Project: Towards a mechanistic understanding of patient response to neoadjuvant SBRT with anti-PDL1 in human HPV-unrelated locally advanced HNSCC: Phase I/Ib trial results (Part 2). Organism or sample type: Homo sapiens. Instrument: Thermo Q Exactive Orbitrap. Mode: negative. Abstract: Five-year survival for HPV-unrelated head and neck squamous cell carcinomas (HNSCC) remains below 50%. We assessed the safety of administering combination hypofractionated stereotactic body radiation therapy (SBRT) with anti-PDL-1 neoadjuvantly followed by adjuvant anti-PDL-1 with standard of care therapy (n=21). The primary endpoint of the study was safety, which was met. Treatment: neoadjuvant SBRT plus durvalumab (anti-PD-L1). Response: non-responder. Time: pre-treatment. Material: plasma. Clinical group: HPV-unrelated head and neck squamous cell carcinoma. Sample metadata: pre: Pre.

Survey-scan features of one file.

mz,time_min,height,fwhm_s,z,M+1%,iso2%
177.967,0.36,8.0e3,30,-,-,-
192.964,0.36,7.8e3,29,-,-,-
138.889,0.36,7.5e3,25,-,-,-
107.925,0.36,7.0e3,25,-,-,-
87.924,0.36,6.1e3,13,-,-,-
336.902,0.36,5.7e3,5,-,-,-
167.045,0.36,5.3e3,14,-,-,-
180.972,0.36,5.0e3,3,-,-,-
108.936,0.36,4.7e3,8,-,-,-
154.013,0.36,4.4e3,3,-,-,-
91.029,0.37,1.4e5,2,-,-,-
163.839,0.37,2.0e4,26,-,-,-
322.887,0.37,1.1e4,24,-,-,-
118.926,0.37,9.6e3,14,-,-,-
270.812,0.37,8.5e3,12,-,-,-
102.932,0.37,7.5e3,25,-,-,-
139.907,0.37,6.8e3,26,-,-,-
123.008,0.37,6.8e3,14,-,-,-
174.860,0.37,6.6e3,9,-,-,-
76.968,0.37,5.9e3,19,-,-,-
118.898,0.37,5.9e3,8,-,-,-
127.872,0.37,5.6e3,21,-,-,-
194.853,0.37,5.6e3,8,-,-,-
115.002,0.37,5.3e3,19,-,-,-
124.954,0.37,5.2e3,5,-,-,-
165.930,0.37,4.6e3,8,-,-,-
146.071,0.37,4.6e3,6,-,-,-
159.066,0.38,7.3e3,20,-,-,-
172.939,0.38,6.8e3,28,-,-,-
164.835,0.38,6.2e3,16,-,-,-
98.043,0.38,4.8e3,5,-,-,-
188.948,0.38,4.5e3,9,-,-,-
111.044,0.38,3.9e3,5,-,-,-
92.928,0.39,2.4e4,7,-,-,-
118.927,0.39,1.0e4,4,-,-,-
134.071,0.39,7.5e3,7,-,-,-
76.002,0.39,6.6e3,21,-,-,-
145.922,0.39,6.5e3,29,-,-,-
95.979,0.39,6.0e3,19,-,-,-
231.931,0.39,5.9e3,19,-,-,-
231.123,0.39,5.8e3,7,-,-,-
238.870,0.39,5.4e3,17,-,-,-
203.092,0.39,5.3e3,14,-,-,-
167.056,0.39,5.2e3,5,-,-,-
161.937,0.39,5.2e3,10,-,-,-
186.887,0.39,5.1e3,5,-,-,-
120.923,0.39,5.0e3,9,-,-,-
203.946,0.39,4.9e3,9,-,-,-
105.029,0.39,4.9e3,12,-,-,-
92.963,0.39,4.8e3,3,-,-,-
100.924,0.39,4.7e3,11,-,-,-
123.038,0.40,5.5e3,20,-,-,-
142.040,0.40,5.1e3,7,-,-,-
93.946,0.40,5.1e3,4,-,-,-
88.039,0.40,5.0e3,5,-,-,-
192.890,0.40,4.4e3,9,-,-,-
121.941,0.40,6.6e3,12,-,-,-
108.923,0.40,6.5e3,28,-,-,-
205.072,0.40,4.6e3,10,-,-,-
158.035,0.40,3.8e3,6,-,-,-
154.946,0.41,5.0e3,3,-,-,-
92.928,0.45,1.9e4,4,-,-,-
151.014,0.46,4.8e3,7,-,-,-
202.949,0.46,4.4e3,6,-,-,-
246.886,0.46,3.9e3,3,-,-,-
149.060,0.46,3.7e3,4,-,-,-
100.014,0.47,6.7e3,8,-,-,-
133.014,0.47,5.4e3,5,-,-,-
119.946,0.47,5.0e3,4,-,-,-
209.849,0.47,4.1e3,5,-,-,-
171.040,0.47,4.0e3,4,-,-,-
162.954,0.47,3.8e3,3,-,-,-
148.938,0.48,6.4e3,22,-,-,-
176.858,0.48,5.3e3,5,-,-,-
159.939,0.48,5.0e3,6,-,-,-
173.056,0.48,4.1e3,3,-,-,-
83.995,0.49,5.1e3,8,-,-,-
145.024,0.49,4.8e3,6,-,-,-
150.001,0.49,4.2e3,3,-,-,-
129.018,0.50,4.4e3,6,-,-,-
130.050,0.51,4.6e3,3,-,-,-
134.071,0.51,4.1e3,3,-,-,-
130.086,0.51,4.0e3,3,-,-,-
92.928,0.52,1.7e4,5,-,-,-
155.107,0.52,5.6e3,17,-,-,-
146.071,0.52,5.2e3,3,-,-,-
245.947,0.52,5.0e3,3,-,-,-
96.027,0.52,4.6e3,5,-,-,-
131.045,0.52,9.1e3,12,-,-,-
131.035,0.53,1.1e4,3,-,-,-
368.984,0.55,1.2e5,2,-,-,-
171.498,0.55,1.2e5,3,-,-,-
320.062,0.55,1.2e5,3,-,-,-
173.499,0.55,1.0e5,2,-,-,-
698.011,0.55,7.0e4,2,-,-,-
174.993,0.55,7.0e4,5,-,-,-
88.037,0.55,6.6e4,1,-,-,-
174.496,0.55,4.4e4,2,-,-,-
931.184,0.56,1.5e5,2,1,66,52
345.997,0.56,1.4e5,4,-,-,-
605.158,0.56,1.1e5,1,-,-,-
675.038,0.56,9.6e4,4,-,-,-
260.011,0.56,6.2e4,3,-,-,-
257.008,0.56,5.4e4,1,-,-,-
647.086,0.56,5.1e4,2,-,-,-
258.016,0.56,1.9e5,4,-,-,-
969.132,0.56,1.8e5,2,-,-,-
970.132,0.56,1.8e5,2,1,75,-
674.033,0.56,1.4e5,3,-,-,-
391.009,0.56,1.3e5,4,-,-,-
966.125,0.56,9.4e4,1,1,79,-
625.113,0.56,9.2e4,4,-,-,-
300.005,0.56,7.0e4,2,-,-,-
268.081,0.56,6.0e4,2,-,-,-
246.085,0.56,5.8e4,2,-,-,-
311.020,0.57,1.2e5,4,-,-,-
627.091,0.57,1.1e5,4,-,-,-
402.995,0.57,6.1e4,3,-,-,-
283.025,0.58,1.5e5,3,-,-,-
217.015,0.58,1.3e5,2,-,-,-
271.025,0.58,1.3e5,3,-,-,-
619.105,0.58,1.2e5,3,-,-,-
581.157,0.58,1.1e5,3,-,-,-
955.151,0.58,1.1e5,2,-,-,-
291.493,0.58,1.1e5,3,-,-,-
290.669,0.58,1.1e5,3,-,-,-
160.975,0.58,1.0e5,3,-,-,-
130.050,0.58,8.1e4,3,-,-,-
176.001,0.58,7.8e4,3,-,-,-
129.065,0.58,7.1e4,3,-,-,-
160.024,0.58,5.0e4,4,-,-,-
185.971,0.58,4.5e4,4,-,-,-
72.896,0.58,3.8e4,3,-,-,-
897.232,0.59,1.5e5,2,1,32,-
953.160,0.59,1.4e5,4,-,-,-
77.296,0.59,1.4e5,3,-,-,-
311.037,0.59,1.3e5,2,-,-,-
269.009,0.59,1.1e5,3,-,-,-
202.095,0.59,1.1e5,2,-,-,-
189.087,0.59,9.8e4,3,-,-,-
171.076,0.59,9.8e4,4,-,-,-
272.033,0.59,9.7e4,3,-,-,-
202.003,0.59,9.4e4,2,-,-,-
335.073,0.59,7.7e4,4,-,-,-
87.030,0.59,7.5e4,3,-,-,-
288.026,0.59,7.3e4,2,-,-,-
114.932,0.59,6.9e4,2,-,-,-
171.019,0.59,6.5e4,3,-,-,-
171.000,0.59,6.5e4,4,-,-,-
504.535,0.59,5.0e4,3,-,-,-
663.060,0.59,1.8e5,3,-,-,-
332.027,0.59,1.8e5,3,-,-,-
228.990,0.59,1.6e5,3,-,-,-
254.981,0.59,1.5e5,3,-,-,-
257.021,0.59,1.5e5,3,-,-,-
659.569,0.59,1.4e5,3,-,-,-
256.001,0.59,1.3e5,3,-,-,-
361.020,0.59,1.2e5,4,-,-,-
212.958,0.59,1.2e5,3,-,-,-
345.025,0.59,1.2e5,4,-,-,-
651.580,0.59,1.1e5,2,-,-,-
387.035,0.59,1.1e5,3,-,-,-
513.022,0.59,9.3e4,4,-,-,-
207.014,0.59,8.5e4,3,-,-,-
214.003,0.59,7.3e4,4,-,-,-
183.991,0.59,7.3e4,3,-,-,-
172.024,0.59,7.0e4,3,-,-,-
334.090,0.59,6.4e4,3,-,-,-
290.100,0.59,5.5e4,2,-,-,-
109.003,0.59,5.1e4,4,-,-,-
240.829,0.59,4.9e4,4,-,-,-
268.055,0.60,1.9e5,2,-,-,-
183.516,0.60,1.9e5,3,-,-,-
340.014,0.60,1.7e5,2,-,-,-
505.033,0.60,1.5e5,1,-,-,-
299.019,0.60,1.4e5,4,-,-,-
411.020,0.60,1.3e5,2,-,-,-
124.014,0.60,1.3e5,2,-,-,-
240.043,0.60,1.1e5,3,-,-,-
321.042,0.60,1.0e5,2,-,-,-
99.990,0.60,9.8e4,4,-,-,-
256.014,0.60,9.2e4,3,-,-,-
283.043,0.60,9.2e4,2,-,-,-
98.963,0.60,8.6e4,2,-,-,-
97.958,0.60,7.9e4,3,-,-,-
194.927,0.60,7.1e4,2,-,-,-
176.992,0.60,4.5e4,4,-,-,-
697.014,0.60,1.6e5,5,-,-,-
175.994,0.60,9.2e4,4,-,-,-
115.002,0.60,8.8e4,4,-,-,-
140.001,0.60,6.6e4,3,-,-,-
244.001,0.60,5.2e4,2,-,-,-
172.993,0.61,1.3e5,3,-,-,-
248.096,0.61,8.4e4,4,-,-,-
563.115,0.61,8.3e4,3,-,-,-
130.982,0.61,3.8e4,2,-,-,-
545.105,0.61,8.7e4,1,-,-,-
442.016,0.61,5.7e4,2,-,-,-
720.094,0.61,5.6e4,3,-,-,-
164.926,0.62,1.6e5,1,-,-,-
